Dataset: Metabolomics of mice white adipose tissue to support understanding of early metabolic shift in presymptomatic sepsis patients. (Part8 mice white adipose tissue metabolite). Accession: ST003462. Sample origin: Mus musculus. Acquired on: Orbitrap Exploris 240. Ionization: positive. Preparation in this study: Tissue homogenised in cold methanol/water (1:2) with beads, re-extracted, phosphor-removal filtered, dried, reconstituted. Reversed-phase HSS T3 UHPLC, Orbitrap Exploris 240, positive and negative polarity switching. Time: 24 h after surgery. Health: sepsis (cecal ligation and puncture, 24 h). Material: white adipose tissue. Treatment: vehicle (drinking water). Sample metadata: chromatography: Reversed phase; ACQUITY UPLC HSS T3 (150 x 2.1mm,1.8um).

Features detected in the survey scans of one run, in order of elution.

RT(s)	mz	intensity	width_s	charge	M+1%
403	207.099	7.4e4	6	-	-
403	139.112	7.3e4	5	-	-
404	186.149	7.0e5	3	-	-
404	713.423	6.7e5	3	1	37
404	578.339	6.1e5	3	-	-
404	223.154	5.8e5	3	-	-
404	143.107	3.9e5	21	-	-
404	306.191	3.6e5	3	-	-
404	393.755	2.7e5	4	2	43
404	227.022	1.6e5	7	-	-
404	103.075	1.5e5	4	-	-
404	194.025	1.4e5	3	-	-
404	534.971	1.2e5	3	-	-
404	83.085	1.0e5	16	-	-
404	218.139	8.8e4	3	-	-
404	211.094	8.3e4	39	-	-
405	206.154	4.7e5	4	-	-
405	310.150	3.5e5	5	-	-
405	107.085	3.4e5	5	-	-
405	209.115	2.6e5	4	-	-
405	271.115	9.9e4	6	-	-
405	340.260	6.2e5	3	-	-
405	123.117	4.3e5	4	-	-
405	125.096	2.9e5	25	-	-
405	169.122	1.9e5	4	-	-
405	151.112	1.5e5	4	-	-
405	852.131	1.4e5	3	-	-
405	838.408	1.3e5	4	2	63
405	180.102	6.7e4	4	-	-
406	856.168	5.3e5	3	2	66
406	856.418	4.6e5	3	-	-
406	855.916	2.5e5	3	1	72
406	460.275	2.2e5	3	-	-
406	898.421	2.0e5	3	-	-
406	578.851	1.8e5	3	-	-
406	550.343	1.4e5	3	-	-
407	193.143	6.3e5	5	1	11
407	315.105	5.4e5	6	-	-
407	279.170	4.9e5	3	-	-
407	733.129	4.6e5	3	-	-
407	233.102	4.3e5	5	-	-
407	117.091	3.1e5	7	-	-
407	293.123	2.0e5	5	-	-
407	782.811	1.9e5	3	-	-
407	733.630	1.9e5	3	-	-
407	236.072	8.4e4	41	-	-
407	718.739	8.1e4	3	-	-
407	244.154	7.9e4	6	-	-
407	311.686	4.2e5	3	-	-
407	622.364	3.6e5	3	-	-
407	346.324	3.5e5	3	3	72
407	312.202	3.1e5	3	-	-
407	732.876	2.8e5	3	2	134
407	402.270	1.9e5	3	-	-
407	173.081	1.3e5	3	-	-
407	874.427	1.2e5	3	-	-
407	181.122	8.0e4	11	-	-
408	559.292	5.4e5	3	-	-
408	215.125	4.0e5	5	-	-
408	559.493	3.7e5	3	-	-
408	607.345	3.6e5	3	-	-
408	260.186	3.2e5	3	-	-
408	559.092	2.7e5	3	-	-
408	704.359	2.6e5	3	-	-
408	88.022	2.2e5	3	-	-
408	917.139	2.2e5	2	-	-
408	712.092	2.1e5	2	2	85
408	559.693	2.0e5	2	-	-
408	764.913	1.6e5	5	-	-
408	938.475	1.2e5	4	3	192
408	332.171	8.4e4	3	-	-
408	149.096	8.4e4	11	-	-
408	90.091	7.6e4	63	-	-
409	330.239	4.2e5	3	-	-
409	167.070	2.7e5	2	-	-
409	188.093	2.4e5	3	-	-
409	311.207	2.0e5	4	-	-
409	328.233	1.9e5	4	-	-
409	880.323	1.6e5	3	-	-
409	864.452	1.5e5	3	-	-
409	203.080	6.7e4	11	-	-
409	143.070	5.4e5	3	-	-
409	504.302	2.3e5	3	-	-
409	127.075	2.3e5	12	-	-
409	792.291	2.0e5	3	-	-
409	111.044	1.9e5	3	-	-
409	139.075	1.4e5	21	-	-
409	792.491	1.4e5	3	-	-
409	131.052	1.0e5	3	-	-
409	146.081	9.5e4	328	-	-
409	88.112	6.6e4	55	-	-
410	380.182	7.9e5	3	-	-
410	362.171	4.2e5	3	-	-
410	304.696	4.0e5	3	-	-
410	333.699	3.7e5	3	-	-
410	342.212	3.3e5	3	-	-
410	296.183	2.7e5	3	-	-
410	887.457	2.4e5	3	3	172
410	803.303	2.3e5	3	-	-
410	792.090	2.1e5	4	-	-
